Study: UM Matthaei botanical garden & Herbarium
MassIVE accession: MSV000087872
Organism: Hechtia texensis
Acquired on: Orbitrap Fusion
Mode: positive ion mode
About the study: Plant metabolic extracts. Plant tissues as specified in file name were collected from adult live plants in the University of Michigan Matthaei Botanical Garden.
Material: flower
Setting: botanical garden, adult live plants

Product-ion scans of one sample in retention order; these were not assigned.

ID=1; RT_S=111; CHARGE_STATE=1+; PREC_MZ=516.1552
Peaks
365.105 ... 100
174.038 ... 30
203.053 ... 14
185.042 ... 9
337.215 ... 5
82.878 ... 3
279.936 ... 3
337.252 ... 3
171.161 ... 2
183.781 ... 2
$$$$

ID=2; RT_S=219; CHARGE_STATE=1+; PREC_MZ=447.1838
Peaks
447.183 ... 100
199.034 ... 44
403.097 ... 17
361.087 ... 10
385.183 ... 8
285.130 ... 4
185.041 ... 4
104.992 ... 3
147.003 ... 3
$$$$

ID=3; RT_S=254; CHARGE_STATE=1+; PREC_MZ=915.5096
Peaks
145.061 ... 100
897.489 ... 18
573.390 ... 13
381.316 ... 7
393.314 ... 6
363.304 ... 6
869.012 ... 5
580.192 ... 5
849.606 ... 5
195.771 ... 4
$$$$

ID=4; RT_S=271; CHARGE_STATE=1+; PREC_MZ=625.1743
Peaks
625.172 ... 100
379.099 ... 58
317.065 ... 47
151.039 ... 25
361.088 ... 21
287.074 ... 18
167.031 ... 8
500.126 ... 5
436.086 ... 5
228.898 ... 4
$$$$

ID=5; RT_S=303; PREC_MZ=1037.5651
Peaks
436.328 ... 100
437.331 ... 69
435.325 ... 53
454.339 ... 39
438.335 ... 30
455.341 ... 28
453.334 ... 23
145.050 ... 20
456.347 ... 12
408.334 ... 9
$$$$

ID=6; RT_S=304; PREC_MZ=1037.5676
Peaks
436.328 ... 100
437.332 ... 60
435.326 ... 43
454.339 ... 40
438.335 ... 35
455.343 ... 26
453.335 ... 24
145.049 ... 18
456.346 ... 16
418.317 ... 9
$$$$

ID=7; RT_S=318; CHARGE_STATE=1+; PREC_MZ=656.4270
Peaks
656.426 ... 100
578.394 ... 12
560.382 ... 10
638.414 ... 8
596.404 ... 4
521.088 ... 3
73.917 ... 3
154.842 ... 3
133.863 ... 3
$$$$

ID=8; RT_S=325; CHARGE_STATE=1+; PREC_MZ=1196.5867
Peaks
163.039 ... 100
435.325 ... 39
325.089 ... 23
453.337 ... 9
145.050 ... 9
85.029 ... 6
127.039 ... 5
407.333 ... 5
229.195 ... 5
163.060 ... 4
$$$$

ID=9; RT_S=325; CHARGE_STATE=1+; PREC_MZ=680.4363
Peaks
174.076 ... 100
680.432 ... 32
192.086 ... 15
337.330 ... 15
566.381 ... 11
82.869 ... 9
501.311 ... 8
198.162 ... 7
$$$$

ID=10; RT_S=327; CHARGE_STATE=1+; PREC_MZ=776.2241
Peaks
177.054 ... 100
109.029 ... 50
169.049 ... 27
127.039 ... 27
345.097 ... 15
453.103 ... 10
229.070 ... 9
303.087 ... 5
285.075 ... 5
139.039 ... 3
$$$$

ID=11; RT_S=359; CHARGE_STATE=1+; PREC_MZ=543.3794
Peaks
543.379 ... 100
525.366 ... 12
403.300 ... 11
111.081 ... 8
421.310 ... 8
483.359 ... 7
465.351 ... 5
199.147 ... 4
306.101 ... 4
161.132 ... 4
$$$$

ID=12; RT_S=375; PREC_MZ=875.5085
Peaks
436.328 ... 100
437.332 ... 64
438.335 ... 52
454.339 ... 46
435.325 ... 43
455.342 ... 38
456.345 ... 28
145.049 ... 25
417.705 ... 22
453.335 ... 20
$$$$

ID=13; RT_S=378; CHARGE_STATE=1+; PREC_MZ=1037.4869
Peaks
1037.487 ... 100
509.150 ... 23
491.136 ... 14
492.142 ... 11
493.142 ... 9
986.670 ... 4
598.445 ... 4
82.876 ... 3
738.204 ... 3
208.199 ... 3
$$$$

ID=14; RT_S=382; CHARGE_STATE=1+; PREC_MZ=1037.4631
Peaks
1037.470 ... 100
935.429 ... 14
405.071 ... 14
507.109 ... 13
363.060 ... 11
893.421 ... 7
805.407 ... 6
219.017 ... 5
509.149 ... 5
261.028 ... 4
$$$$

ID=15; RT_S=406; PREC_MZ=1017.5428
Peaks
163.060 ... 100
145.049 ... 80
307.102 ... 56
271.081 ... 43
289.091 ... 39
308.105 ... 33
452.323 ... 32
309.107 ... 28
164.063 ... 26
272.084 ... 26
$$$$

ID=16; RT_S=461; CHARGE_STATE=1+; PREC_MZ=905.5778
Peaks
627.280 ... 100
905.576 ... 68
567.260 ... 49
626.273 ... 38
595.248 ... 5
610.748 ... 3
411.679 ... 2
774.175 ... 2
94.877 ... 2
263.969 ... 2
$$$$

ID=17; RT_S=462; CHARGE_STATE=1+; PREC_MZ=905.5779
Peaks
627.281 ... 100
905.577 ... 68
567.260 ... 52
626.273 ... 45
595.256 ... 4
745.831 ... 3
609.272 ... 3
626.374 ... 3
844.561 ... 3
548.427 ... 2
$$$$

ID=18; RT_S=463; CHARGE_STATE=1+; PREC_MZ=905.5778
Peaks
627.281 ... 100
905.575 ... 66
567.260 ... 52
626.272 ... 36
305.980 ... 4
533.483 ... 2
595.249 ... 2
157.124 ... 2
122.010 ... 2
111.026 ... 2
$$$$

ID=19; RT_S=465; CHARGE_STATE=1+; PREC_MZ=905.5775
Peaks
627.281 ... 100
905.578 ... 66
567.260 ... 52
626.272 ... 43
595.253 ... 4
747.118 ... 3
305.980 ... 2
554.253 ... 2
99.992 ... 2
$$$$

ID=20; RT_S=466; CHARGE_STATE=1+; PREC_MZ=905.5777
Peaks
627.280 ... 100
905.577 ... 77
567.259 ... 51
626.272 ... 44
595.251 ... 4
746.902 ... 3
847.835 ... 3
747.017 ... 2
508.287 ... 2
305.980 ... 2
$$$$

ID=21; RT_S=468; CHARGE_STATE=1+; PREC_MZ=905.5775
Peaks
627.280 ... 100
905.577 ... 74
567.260 ... 45
626.273 ... 35
595.252 ... 5
305.982 ... 4
747.087 ... 4
609.272 ... 3
385.367 ... 2
608.269 ... 2
$$$$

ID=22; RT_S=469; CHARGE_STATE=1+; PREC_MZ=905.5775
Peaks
627.280 ... 100
905.577 ... 68
567.260 ... 52
626.272 ... 41
595.256 ... 6
493.227 ... 3
556.171 ... 3
305.981 ... 2
609.265 ... 2
434.814 ... 2
$$$$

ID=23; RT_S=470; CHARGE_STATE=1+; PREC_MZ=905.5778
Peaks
627.280 ... 100
905.577 ... 77
567.261 ... 54
626.272 ... 41
595.253 ... 5
305.981 ... 3
99.938 ... 3
563.851 ... 3
170.833 ... 2
120.916 ... 2
$$$$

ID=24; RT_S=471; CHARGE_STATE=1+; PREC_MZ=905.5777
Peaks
627.280 ... 100
905.577 ... 72
567.259 ... 48
626.273 ... 41
595.255 ... 4
609.273 ... 3
747.174 ... 3
566.247 ... 2
507.092 ... 2
237.139 ... 2
$$$$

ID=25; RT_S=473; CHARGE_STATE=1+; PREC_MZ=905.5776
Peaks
627.280 ... 100
905.578 ... 63
567.260 ... 61
626.273 ... 40
595.252 ... 4
609.270 ... 4
305.980 ... 2
64.075 ... 2
$$$$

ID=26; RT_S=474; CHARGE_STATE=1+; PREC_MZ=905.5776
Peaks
627.280 ... 100
905.576 ... 64
567.260 ... 52
626.271 ... 39
595.256 ... 5
305.982 ... 2
566.246 ... 2
281.036 ... 2
550.496 ... 2
157.177 ... 2
$$$$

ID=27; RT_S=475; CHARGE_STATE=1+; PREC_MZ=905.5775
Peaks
627.281 ... 100
905.577 ... 69
567.260 ... 65
626.273 ... 42
595.255 ... 4
609.269 ... 3
599.287 ... 3
305.980 ... 2
717.776 ... 2
275.766 ... 2
$$$$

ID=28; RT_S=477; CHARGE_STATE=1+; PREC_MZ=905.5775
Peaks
627.280 ... 100
905.578 ... 58
567.259 ... 52
626.273 ... 38
595.257 ... 5
305.979 ... 2
598.923 ... 2
271.284 ... 2
789.502 ... 2
98.057 ... 1
$$$$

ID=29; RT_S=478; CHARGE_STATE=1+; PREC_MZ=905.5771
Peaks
627.280 ... 100
905.577 ... 69
567.260 ... 50
626.271 ... 34
595.254 ... 5
609.269 ... 3
305.980 ... 2
218.234 ... 1
149.138 ... 1
328.148 ... 1
$$$$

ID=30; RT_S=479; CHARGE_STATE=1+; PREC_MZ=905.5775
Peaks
627.280 ... 100
905.577 ... 69
567.260 ... 54
626.272 ... 40
595.252 ... 4
305.980 ... 2
609.266 ... 2
554.252 ... 2
493.221 ... 2
840.582 ... 2
$$$$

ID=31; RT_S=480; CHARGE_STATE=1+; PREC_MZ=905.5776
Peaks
627.280 ... 100
905.577 ... 52
567.260 ... 51
626.273 ... 38
595.261 ... 4
609.268 ... 3
305.980 ... 2
696.015 ... 2
168.827 ... 2
76.003 ... 2
$$$$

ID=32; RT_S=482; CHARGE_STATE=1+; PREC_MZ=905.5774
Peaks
627.280 ... 100
905.578 ... 70
567.260 ... 51
626.272 ... 42
595.253 ... 6
566.250 ... 3
305.982 ... 2
813.580 ... 2
493.225 ... 2
225.762 ... 2
$$$$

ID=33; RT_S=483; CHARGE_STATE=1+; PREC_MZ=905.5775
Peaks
627.280 ... 100
905.576 ... 75
567.259 ... 58
626.272 ... 39
595.253 ... 5
609.264 ... 2
566.254 ... 2
398.313 ... 2
857.812 ... 1
554.364 ... 1
$$$$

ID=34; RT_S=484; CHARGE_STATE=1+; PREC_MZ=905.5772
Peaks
627.280 ... 100
905.578 ... 67
567.260 ... 53
626.273 ... 35
595.256 ... 7
305.981 ... 2
609.276 ... 2
566.254 ... 2
865.304 ... 1
152.819 ... 1
$$$$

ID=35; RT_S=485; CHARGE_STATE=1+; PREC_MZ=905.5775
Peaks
627.280 ... 100
905.577 ... 69
567.259 ... 50
626.273 ... 37
595.255 ... 4
566.250 ... 3
747.230 ... 2
247.270 ... 2
609.276 ... 2
553.246 ... 2
$$$$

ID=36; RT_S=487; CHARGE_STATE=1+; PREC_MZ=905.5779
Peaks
627.280 ... 100
905.577 ... 72
567.259 ... 51
626.272 ... 39
595.253 ... 5
558.857 ... 1
493.232 ... 1
481.848 ... 1
121.835 ... 1
180.217 ... 1
$$$$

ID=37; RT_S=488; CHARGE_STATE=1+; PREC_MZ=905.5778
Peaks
627.280 ... 100
905.576 ... 82
567.260 ... 51
626.272 ... 45
595.256 ... 4
566.241 ... 2
306.977 ... 2
108.934 ... 1
$$$$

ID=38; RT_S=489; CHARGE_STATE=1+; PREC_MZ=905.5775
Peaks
627.281 ... 100
905.577 ... 78
567.260 ... 56
626.272 ... 41
595.254 ... 4
599.281 ... 2
305.981 ... 2
844.668 ... 2
408.387 ... 1
90.929 ... 1
$$$$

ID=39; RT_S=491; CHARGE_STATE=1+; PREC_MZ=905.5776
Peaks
627.280 ... 100
905.577 ... 73
567.260 ... 53
626.273 ... 38
595.256 ... 4
609.276 ... 2
747.042 ... 2
91.053 ... 1
63.046 ... 1
$$$$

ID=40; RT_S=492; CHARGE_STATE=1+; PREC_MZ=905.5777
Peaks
627.280 ... 100
905.577 ... 75
567.260 ... 53
626.273 ... 45
595.253 ... 4
609.272 ... 3
566.249 ... 2
515.373 ... 2
107.866 ... 1
65.044 ... 1
$$$$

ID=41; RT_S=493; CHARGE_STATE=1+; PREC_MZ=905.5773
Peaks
627.280 ... 100
905.576 ... 67
567.260 ... 52
626.272 ... 41
595.254 ... 3
609.269 ... 2
553.244 ... 1
817.389 ... 1
$$$$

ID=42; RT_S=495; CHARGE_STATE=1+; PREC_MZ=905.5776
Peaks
627.280 ... 100
905.578 ... 69
567.259 ... 51
626.272 ... 39
595.256 ... 4
609.272 ... 3
305.980 ... 1
566.248 ... 1
554.247 ... 1
277.857 ... 1
$$$$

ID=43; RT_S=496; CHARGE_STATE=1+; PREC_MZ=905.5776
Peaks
627.281 ... 100
905.577 ... 74
567.260 ... 59
626.272 ... 44
595.253 ... 5
609.267 ... 3
626.376 ... 2
554.250 ... 2
553.245 ... 2
409.394 ... 2
$$$$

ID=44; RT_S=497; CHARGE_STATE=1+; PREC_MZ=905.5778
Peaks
627.280 ... 100
905.577 ... 75
567.260 ... 49
626.273 ... 41
595.253 ... 5
609.272 ... 2
566.247 ... 2
859.611 ... 2
74.006 ... 2
469.363 ... 2
$$$$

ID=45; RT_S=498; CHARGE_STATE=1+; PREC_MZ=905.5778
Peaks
627.280 ... 100
905.576 ... 62
567.260 ... 51
626.272 ... 41
595.257 ... 4
609.267 ... 3
746.813 ... 3
625.260 ... 2
566.253 ... 2
665.798 ... 2
$$$$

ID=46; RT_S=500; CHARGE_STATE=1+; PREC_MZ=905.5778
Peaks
627.280 ... 100
905.576 ... 74
567.260 ... 46
626.273 ... 37
595.254 ... 4
609.271 ... 2
436.328 ... 1
522.410 ... 1
385.905 ... 1
138.872 ... 1
$$$$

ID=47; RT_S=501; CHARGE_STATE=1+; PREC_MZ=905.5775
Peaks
627.280 ... 100
905.577 ... 72
567.259 ... 53
626.272 ... 45
609.269 ... 4
595.256 ... 4
747.187 ... 2
553.246 ... 2
843.224 ... 2
305.982 ... 2
$$$$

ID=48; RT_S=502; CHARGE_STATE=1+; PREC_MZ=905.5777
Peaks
627.281 ... 100
905.578 ... 66
567.260 ... 47
626.273 ... 37
595.256 ... 5
609.273 ... 2
135.961 ... 2
628.526 ... 1
140.049 ... 1
336.263 ... 1
$$$$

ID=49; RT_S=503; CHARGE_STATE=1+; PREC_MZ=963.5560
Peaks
963.560 ... 100
465.261 ... 22
521.286 ... 18
147.044 ... 5
626.773 ... 2
588.690 ... 2
531.939 ... 2
103.098 ... 2
368.949 ... 2
713.527 ... 2
$$$$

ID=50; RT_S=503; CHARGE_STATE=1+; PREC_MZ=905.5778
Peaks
627.280 ... 100
905.577 ... 65
567.260 ... 51
626.272 ... 41
595.251 ... 3
566.249 ... 3
526.257 ... 2
537.242 ... 2
403.944 ... 1
290.072 ... 1
$$$$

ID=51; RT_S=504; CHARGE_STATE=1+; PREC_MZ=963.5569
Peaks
963.558 ... 100
465.260 ... 25
521.287 ... 21
147.044 ... 6
577.075 ... 2
856.501 ... 2
240.757 ... 1
$$$$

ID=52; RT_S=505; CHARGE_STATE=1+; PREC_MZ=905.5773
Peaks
627.280 ... 100
905.576 ... 72
567.260 ... 51
626.272 ... 40
609.269 ... 3
535.237 ... 2
108.864 ... 2
603.078 ... 2
145.189 ... 1
$$$$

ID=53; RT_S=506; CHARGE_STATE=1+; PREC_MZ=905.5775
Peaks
627.281 ... 100
905.576 ... 54
567.261 ... 38
626.274 ... 37
385.093 ... 4
331.753 ... 4
507.686 ... 4
499.997 ... 4
630.712 ... 4
$$$$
